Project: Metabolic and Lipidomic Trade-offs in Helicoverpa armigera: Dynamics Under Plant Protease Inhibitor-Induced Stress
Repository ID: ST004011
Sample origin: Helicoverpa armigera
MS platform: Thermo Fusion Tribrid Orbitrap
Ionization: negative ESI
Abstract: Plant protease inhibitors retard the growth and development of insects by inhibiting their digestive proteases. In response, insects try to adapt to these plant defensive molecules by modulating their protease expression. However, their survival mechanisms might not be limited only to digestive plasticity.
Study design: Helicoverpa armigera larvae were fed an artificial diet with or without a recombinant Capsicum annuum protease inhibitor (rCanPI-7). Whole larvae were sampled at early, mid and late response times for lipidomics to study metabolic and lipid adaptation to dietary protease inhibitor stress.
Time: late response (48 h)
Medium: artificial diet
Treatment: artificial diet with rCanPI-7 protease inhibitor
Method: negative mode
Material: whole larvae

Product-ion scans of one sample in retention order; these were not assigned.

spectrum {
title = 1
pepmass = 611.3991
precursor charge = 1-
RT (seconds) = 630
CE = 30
mass	intensity
79.9570	1
87.0366	1
100.0124	1
250.9976	1
334.2273	1
395.3605	1
395.3895	26
485.8570	1
523.2885	1
595.7618	1
611.3989	100
}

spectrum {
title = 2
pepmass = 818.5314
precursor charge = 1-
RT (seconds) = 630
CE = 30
mass	intensity
168.0428	2
279.2330	100
280.2367	15
281.2399	7
504.3087	4
766.5383	6
768.5478	4
}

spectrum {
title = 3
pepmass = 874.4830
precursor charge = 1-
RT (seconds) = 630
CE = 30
mass	intensity
224.0512	5
277.2173	12
279.2330	100
280.2363	6
281.2492	8
376.1490	6
388.4592	6
406.4407	7
476.2341	5
482.7278	6
540.5635	6
568.8442	6
738.5110	17
791.3157	7
}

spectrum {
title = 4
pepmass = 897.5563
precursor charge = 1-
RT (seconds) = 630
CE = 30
mass	intensity
112.9854	100
257.8599	14
280.2372	16
285.1967	16
347.2731	15
380.8379	14
409.9510	25
413.1309	14
460.1047	13
768.4067	16
}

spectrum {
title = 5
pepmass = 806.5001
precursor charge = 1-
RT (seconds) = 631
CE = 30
mass	intensity
277.2175	13
279.2330	100
281.2485	6
476.2790	3
738.5093	6
}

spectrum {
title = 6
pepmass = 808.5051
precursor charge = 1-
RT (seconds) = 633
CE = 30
mass	intensity
102.0111	8
193.2077	8
215.8903	7
225.1730	8
277.2172	11
278.2205	16
279.2331	100
280.2365	92
281.2388	36
397.8898	7
410.1769	7
738.4004	8
740.5156	14
}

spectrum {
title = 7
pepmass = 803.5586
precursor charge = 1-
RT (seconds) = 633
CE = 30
mass	intensity
94.0678	12
166.8405	14
254.2202	29
255.2331	18
256.2361	46
257.2391	19
277.2172	66
278.2207	100
279.2242	42
280.2368	17
281.2393	18
305.1755	13
310.7738	12
446.8156	15
453.2271	12
456.4742	13
577.2750	12
}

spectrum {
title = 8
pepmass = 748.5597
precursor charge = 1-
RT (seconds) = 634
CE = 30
mass	intensity
78.9588	7
89.8608	4
148.8116	8
148.8218	9
148.8316	19
148.8415	10
148.8509	8
148.8612	4
168.0430	14
169.0462	6
170.0471	5
277.2172	44
288.0399	4
627.3558	5
686.5342	10
687.5366	11
688.5388	100
}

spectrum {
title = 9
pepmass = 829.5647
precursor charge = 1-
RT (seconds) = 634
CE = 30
mass	intensity
168.0433	3
278.2210	2
279.2332	73
280.2365	100
281.2392	54
282.2413	14
505.3131	3
506.3162	4
507.3196	2
769.5491	11
}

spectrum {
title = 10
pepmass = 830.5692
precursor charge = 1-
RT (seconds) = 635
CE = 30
mass	intensity
128.8908	2
149.0096	2
222.2631	2
225.0713	3
278.2204	3
279.2332	62
280.2364	100
281.2391	68
282.2415	25
283.2458	4
388.1247	3
508.3237	2
510.1816	2
770.5540	7
}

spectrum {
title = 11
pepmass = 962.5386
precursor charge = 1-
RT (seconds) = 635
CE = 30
mass	intensity
84.8795	2
90.0518	2
91.0288	3
103.8800	2
112.9855	100
116.8389	3
125.0241	3
147.0056	3
268.9877	3
279.2326	3
301.7984	3
351.3082	3
825.1927	3
861.7205	3
}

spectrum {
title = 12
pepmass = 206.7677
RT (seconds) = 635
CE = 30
mass	intensity
77.0455	17
106.7014	18
111.7276	14
114.1892	16
114.9007	16
140.3490	17
162.2822	18
173.4820	52
173.4916	100
}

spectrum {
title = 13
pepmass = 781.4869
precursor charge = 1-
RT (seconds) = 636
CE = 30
mass	intensity
75.9504	9
137.9064	10
155.9655	11
194.2397	10
194.9271	11
241.1858	10
255.2325	29
256.2370	13
277.2171	100
278.2207	74
372.1136	10
406.3456	14
430.1094	11
}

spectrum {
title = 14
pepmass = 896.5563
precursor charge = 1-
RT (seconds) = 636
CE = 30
mass	intensity
109.9755	2
112.9854	100
113.9888	7
114.9894	6
174.0777	2
279.2330	4
330.8366	3
447.3632	2
458.0554	2
500.5359	2
547.8091	2
837.5968	2
}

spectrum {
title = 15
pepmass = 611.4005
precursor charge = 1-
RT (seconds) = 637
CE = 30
mass	intensity
76.9607	2
150.8094	1
169.9921	2
185.0894	2
237.9144	2
344.3416	2
386.0995	2
395.3894	30
611.3988	100
}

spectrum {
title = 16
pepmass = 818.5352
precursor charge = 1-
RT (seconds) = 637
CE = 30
mass	intensity
168.0430	3
224.0688	2
277.2176	3
279.2331	100
280.2365	16
281.2401	5
407.9592	2
504.3092	2
766.5398	4
768.5473	2
}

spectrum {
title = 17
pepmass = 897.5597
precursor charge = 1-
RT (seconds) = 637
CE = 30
mass	intensity
112.9855	100
113.9887	20
150.0812	13
155.1051	14
225.2321	15
267.9355	16
307.3640	15
364.6747	12
410.0167	14
421.4820	15
432.3823	14
502.0333	17
502.9639	15
507.8987	15
561.8477	15
}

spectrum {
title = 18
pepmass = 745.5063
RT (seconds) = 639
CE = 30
mass	intensity
78.9589	2
168.0431	21
279.2331	2
685.5294	100
}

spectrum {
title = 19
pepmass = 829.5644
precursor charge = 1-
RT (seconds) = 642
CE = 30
mass	intensity
168.0431	4
277.2176	3
278.2209	5
279.2332	76
280.2365	100
281.2392	55
282.2411	12
505.3142	3
506.3155	3
507.3186	2
769.5486	12
}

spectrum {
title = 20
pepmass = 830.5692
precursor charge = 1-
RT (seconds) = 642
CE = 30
mass	intensity
77.0483	3
86.9717	4
128.8775	3
176.9671	3
278.2211	5
279.2333	56
280.2364	100
281.2391	58
282.2417	21
320.0199	4
385.0754	4
407.7802	4
516.5081	4
770.5513	12
}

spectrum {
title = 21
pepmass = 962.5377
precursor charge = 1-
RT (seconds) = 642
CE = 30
mass	intensity
112.9855	100
180.9730	3
279.2325	3
358.1096	2
559.1002	2
}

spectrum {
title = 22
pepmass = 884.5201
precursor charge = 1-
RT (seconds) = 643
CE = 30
mass	intensity
102.9567	100
105.0251	9
279.2334	19
288.1842	10
411.9632	10
857.3002	11
}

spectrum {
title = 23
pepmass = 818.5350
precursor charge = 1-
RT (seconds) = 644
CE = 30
mass	intensity
168.0424	3
277.2171	5
279.2330	100
280.2362	18
281.2374	4
335.0200	2
504.3102	4
629.3182	2
629.3714	2
766.5361	5
768.5463	2
}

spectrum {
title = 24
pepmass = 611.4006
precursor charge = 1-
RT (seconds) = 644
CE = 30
mass	intensity
156.9232	2
163.1713	2
300.1891	2
395.3896	27
468.4809	3
611.3988	100
}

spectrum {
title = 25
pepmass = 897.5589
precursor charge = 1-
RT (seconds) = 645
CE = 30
mass	intensity
89.9578	15
112.9856	100
225.8820	19
242.7887	19
253.1395	17
297.8562	18
320.8011	18
343.3485	16
576.7297	21
677.8059	20
705.7293	18
823.9983	18
}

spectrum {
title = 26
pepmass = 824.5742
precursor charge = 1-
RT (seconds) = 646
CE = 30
mass	intensity
148.8098	5
148.8182	6
148.8273	12
148.8371	13
148.8459	9
148.8546	5
174.7885	3
253.2170	4
255.2332	5
277.2177	46
279.2330	100
280.2366	26
281.2486	9
398.4392	3
468.8139	3
496.4419	3
513.1262	4
541.2685	3
568.8377	4
625.0636	3
764.5258	3
}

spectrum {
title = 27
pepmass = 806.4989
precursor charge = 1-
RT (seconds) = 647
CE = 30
mass	intensity
277.2174	11
279.2331	100
281.2485	6
476.2803	3
738.5075	6
}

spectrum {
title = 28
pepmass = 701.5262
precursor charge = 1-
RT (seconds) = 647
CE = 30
mass	intensity
77.9465	2
77.9489	2
78.9589	18
140.0117	100
241.2171	2
279.2328	7
280.2359	5
281.2491	3
701.5243	86
}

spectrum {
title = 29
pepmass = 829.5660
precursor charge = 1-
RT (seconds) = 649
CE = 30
mass	intensity
168.0427	4
277.2176	2
278.2203	4
279.2332	73
280.2365	100
281.2392	51
282.2406	14
505.3146	3
506.3171	4
507.3199	2
769.5497	11
}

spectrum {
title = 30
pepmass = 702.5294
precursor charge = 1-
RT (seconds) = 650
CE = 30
mass	intensity
78.9589	24
139.9884	3
140.0117	100
141.0149	5
204.8152	3
273.9402	3
449.9437	4
702.5272	96
}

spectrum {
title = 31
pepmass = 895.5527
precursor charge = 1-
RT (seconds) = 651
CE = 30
mass	intensity
112.9855	100
113.9886	5
279.2328	5
280.2367	3
}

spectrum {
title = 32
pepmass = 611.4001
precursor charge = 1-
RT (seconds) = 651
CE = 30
mass	intensity
137.0051	2
160.1137	2
183.1841	2
214.0430	2
395.3893	28
406.1151	3
526.4518	3
611.3990	100
}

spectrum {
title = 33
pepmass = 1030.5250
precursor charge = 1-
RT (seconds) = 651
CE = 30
mass	intensity
81.0912	9
107.8632	8
112.9855	100
156.0196	7
187.1153	8
216.1373	9
232.0243	8
292.8921	9
400.7673	9
407.0617	10
407.0927	12
443.1294	8
465.7494	8
475.2933	8
577.0750	9
596.8802	9
667.8922	10
932.2000	10
}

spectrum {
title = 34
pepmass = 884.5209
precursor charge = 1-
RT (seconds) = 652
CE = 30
mass	intensity
102.9568	100
103.9070	18
112.9855	23
148.8083	31
148.8155	40
148.8228	43
148.8297	70
148.8377	59
148.8448	47
148.8519	26
148.8590	20
160.0982	15
279.2327	29
406.4010	19
453.5442	18
636.8488	23
}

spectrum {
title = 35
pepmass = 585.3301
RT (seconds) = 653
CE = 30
mass	intensity
159.0846	100
}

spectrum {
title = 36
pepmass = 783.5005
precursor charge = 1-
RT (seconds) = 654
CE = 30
mass	intensity
140.0118	2
255.2331	35
256.2365	21
279.2330	100
280.2364	77
452.2784	4
453.2818	5
715.5120	13
}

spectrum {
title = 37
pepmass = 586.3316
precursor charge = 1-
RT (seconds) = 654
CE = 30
mass	intensity
159.0846	100
160.0879	15
161.0637	2
}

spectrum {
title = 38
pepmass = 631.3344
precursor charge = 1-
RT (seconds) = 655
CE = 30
mass	intensity
159.0846	100
}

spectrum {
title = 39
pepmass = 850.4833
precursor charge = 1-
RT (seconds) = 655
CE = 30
mass	intensity
112.9852	2
140.0113	2
255.2331	29
279.2331	100
452.2786	5
714.5087	28
}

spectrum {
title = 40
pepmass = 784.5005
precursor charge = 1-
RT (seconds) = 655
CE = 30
mass	intensity
140.0117	3
152.9955	5
255.2330	25
256.2365	24
257.2390	12
279.2330	100
280.2364	79
281.2376	30
283.2644	7
453.2820	5
454.2845	3
716.5135	15
}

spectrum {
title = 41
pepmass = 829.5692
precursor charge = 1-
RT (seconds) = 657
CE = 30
mass	intensity
168.0426	5
224.0681	3
279.2333	80
280.2365	100
281.2392	50
282.2420	11
397.8569	3
506.3143	4
531.0004	3
769.5499	14
786.4399	3
}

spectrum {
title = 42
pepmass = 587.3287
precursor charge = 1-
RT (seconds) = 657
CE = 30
mass	intensity
159.0846	100
160.0881	12
161.0815	19
161.0884	3
}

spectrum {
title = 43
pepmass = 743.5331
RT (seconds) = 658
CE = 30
mass	intensity
140.0117	6
196.0378	3
279.2330	66
280.2365	100
281.2393	46
281.2498	16
282.2541	47
283.2550	37
284.2580	12
479.2932	2
480.2997	3
743.5330	5
}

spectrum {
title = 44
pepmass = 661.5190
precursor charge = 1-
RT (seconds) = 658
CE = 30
mass	intensity
78.9589	8
127.0453	1
140.0117	37
162.8728	1
224.1561	1
232.2575	1
282.6943	1
284.9840	1
320.0117	1
324.0844	1
344.0943	1
381.3728	1
390.9678	1
396.9539	1
525.3984	1
616.0643	1
616.1339	1
661.5258	100
}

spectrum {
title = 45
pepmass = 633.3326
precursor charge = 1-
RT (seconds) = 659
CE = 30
mass	intensity
159.0846	100
160.0881	11
161.0815	17
161.0885	2
571.2985	2
}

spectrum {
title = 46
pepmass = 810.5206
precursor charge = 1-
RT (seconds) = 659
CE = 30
mass	intensity
140.0117	4
196.9918	2
279.2330	100
280.2364	83
281.2383	13
281.2486	32
282.2520	49
283.2552	20
479.2993	4
480.2982	3
700.6661	3
713.1651	3
742.5274	12
}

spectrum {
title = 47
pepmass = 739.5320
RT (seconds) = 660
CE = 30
mass	intensity
140.0119	4
168.0434	2
196.0381	3
277.2174	13
278.2209	9
279.2330	100
280.2364	74
281.2489	6
282.2523	5
477.2826	3
687.5442	9
689.5535	4
}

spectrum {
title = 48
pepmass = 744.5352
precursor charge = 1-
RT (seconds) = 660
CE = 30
mass	intensity
140.0123	5
187.0566	5
267.9633	5
279.2331	65
280.2365	100
281.2407	61
281.2531	10
282.2405	16
282.2531	33
283.2562	37
284.2592	18
356.8989	6
361.8586	5
536.5077	8
622.9468	5
}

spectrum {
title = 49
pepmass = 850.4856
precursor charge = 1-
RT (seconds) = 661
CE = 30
mass	intensity
102.9288	2
112.9856	3
128.9057	2
130.0869	2
226.1580	2
255.2330	34
279.2330	100
281.2489	3
299.7338	2
406.8395	2
452.2801	7
524.2737	2
603.1757	2
714.5073	25
}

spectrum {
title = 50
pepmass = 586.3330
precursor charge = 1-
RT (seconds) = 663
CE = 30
mass	intensity
159.0846	100
160.0880	13
161.0638	2
}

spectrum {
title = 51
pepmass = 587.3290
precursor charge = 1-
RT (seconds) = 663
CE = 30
mass	intensity
159.0846	100
160.0844	6
160.0881	10
161.0639	3
161.0815	18
161.0885	4
}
